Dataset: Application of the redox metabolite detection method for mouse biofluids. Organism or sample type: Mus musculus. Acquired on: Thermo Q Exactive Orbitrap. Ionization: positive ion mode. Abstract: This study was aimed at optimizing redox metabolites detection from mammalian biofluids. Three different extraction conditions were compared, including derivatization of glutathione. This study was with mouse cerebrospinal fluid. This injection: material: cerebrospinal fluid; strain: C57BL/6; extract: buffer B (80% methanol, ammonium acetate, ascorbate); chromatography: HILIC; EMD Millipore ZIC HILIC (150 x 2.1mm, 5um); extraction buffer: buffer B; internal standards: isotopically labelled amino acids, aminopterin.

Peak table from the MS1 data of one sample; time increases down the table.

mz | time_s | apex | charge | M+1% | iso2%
191.111 | 540 | 2.6e4 | - | - | -
586.091 | 542 | 7.8e4 | - | - | -
385.003 | 542 | 7.0e4 | - | - | -
221.003 | 542 | 6.8e4 | - | - | -
233.174 | 542 | 4.1e4 | - | - | -
142.134 | 542 | 4.0e4 | - | - | -
344.032 | 542 | 3.5e4 | - | - | -
308.279 | 542 | 3.4e4 | - | - | -
434.027 | 542 | 3.3e4 | - | - | -
172.141 | 542 | 3.0e4 | - | - | -
412.033 | 542 | 2.5e4 | - | - | -
294.227 | 543 | 6.4e4 | - | - | -
74.099 | 543 | 5.9e4 | - | - | -
132.118 | 543 | 4.0e4 | - | - | -
101.060 | 543 | 3.3e4 | - | - | -
119.045 | 543 | 3.1e4 | - | - | -
233.113 | 543 | 3.0e4 | - | - | -
577.413 | 543 | 2.7e4 | - | - | -
380.241 | 545 | 6.3e4 | - | - | -
332.005 | 545 | 4.4e4 | - | - | -
378.979 | 545 | 4.2e4 | - | - | -
135.080 | 545 | 3.9e4 | - | - | -
143.118 | 545 | 3.5e4 | - | - | -
158.165 | 545 | 3.4e4 | - | - | -
164.128 | 545 | 3.3e4 | - | - | -
127.039 | 545 | 2.4e4 | - | - | -
160.181 | 546 | 6.6e4 | - | - | -
417.039 | 546 | 6.0e4 | - | - | -
229.118 | 546 | 4.8e4 | - | - | -
156.149 | 546 | 4.8e4 | - | - | -
253.179 | 546 | 3.3e4 | - | - | -
356.057 | 548 | 8.9e4 | - | - | -
378.038 | 548 | 8.8e4 | - | - | -
304.113 | 548 | 7.8e4 | - | - | -
649.968 | 548 | 7.6e4 | - | - | -
178.131 | 548 | 4.6e4 | - | - | -
150.027 | 548 | 4.3e4 | - | - | -
237.169 | 548 | 3.6e4 | - | - | -
405.299 | 548 | 3.3e4 | - | - | -
148.004 | 549 | 9.0e4 | - | - | -
128.018 | 549 | 5.5e4 | - | - | -
758.219 | 549 | 5.3e4 | - | - | -
232.169 | 549 | 4.8e4 | - | - | -
141.091 | 549 | 4.3e4 | - | - | -
220.177 | 549 | 4.3e4 | - | - | -
178.035 | 549 | 3.8e4 | - | - | -
172.144 | 549 | 3.6e4 | - | - | -
224.083 | 549 | 3.4e4 | - | - | -
147.088 | 551 | 9.7e4 | - | - | -
562.066 | 551 | 6.9e4 | - | - | -
400.253 | 551 | 5.5e4 | - | - | -
367.149 | 551 | 4.3e4 | - | - | -
123.117 | 551 | 4.3e4 | - | - | -
332.999 | 551 | 3.6e4 | - | - | -
456.950 | 551 | 3.2e4 | - | - | -
476.394 | 552 | 9.1e4 | - | - | -
293.145 | 552 | 8.9e4 | - | - | -
415.042 | 552 | 8.9e4 | - | - | -
609.026 | 552 | 8.1e4 | - | - | -
394.016 | 552 | 6.2e4 | - | - | -
173.201 | 552 | 6.1e4 | - | - | -
478.088 | 552 | 6.0e4 | - | - | -
493.407 | 552 | 5.7e4 | - | - | -
431.383 | 552 | 5.7e4 | - | - | -
265.179 | 552 | 5.3e4 | - | - | -
471.104 | 552 | 4.8e4 | - | - | -
759.220 | 552 | 4.8e4 | - | - | -
167.081 | 552 | 4.4e4 | - | - | -
298.346 | 552 | 3.5e4 | - | - | -
91.770 | 552 | 3.3e4 | - | - | -
143.107 | 552 | 3.1e4 | - | - | -
546.090 | 554 | 7.7e4 | - | - | -
87.092 | 554 | 7.1e4 | - | - | -
294.060 | 554 | 6.6e4 | - | - | -
292.041 | 554 | 6.5e4 | - | - | -
461.183 | 554 | 6.1e4 | - | - | -
112.039 | 554 | 5.8e4 | - | - | -
85.028 | 554 | 5.6e4 | - | - | -
483.165 | 554 | 5.0e4 | - | - | -
153.091 | 554 | 4.9e4 | - | - | -
167.022 | 554 | 4.8e4 | - | - | -
140.118 | 554 | 4.7e4 | - | - | -
131.118 | 554 | 4.3e4 | - | - | -
316.042 | 554 | 4.1e4 | - | - | -
126.128 | 554 | 3.7e4 | - | - | -
154.086 | 554 | 3.3e4 | - | - | -
252.123 | 554 | 2.9e4 | - | - | -
155.118 | 555 | 6.8e4 | - | - | -
229.235 | 555 | 4.4e4 | - | - | -
138.055 | 555 | 4.0e4 | - | - | -
445.119 | 555 | 3.9e4 | - | - | -
689.173 | 555 | 3.6e4 | - | - | -
173.092 | 555 | 3.6e4 | - | - | -
96.081 | 555 | 3.2e4 | - | - | -
88.112 | 555 | 3.1e4 | - | - | -
448.349 | 555 | 2.9e4 | - | - | -
150.127 | 557 | 8.1e4 | - | - | -
193.058 | 557 | 5.8e4 | - | - | -
435.300 | 557 | 5.4e4 | - | - | -
101.060 | 557 | 5.3e4 | - | - | -
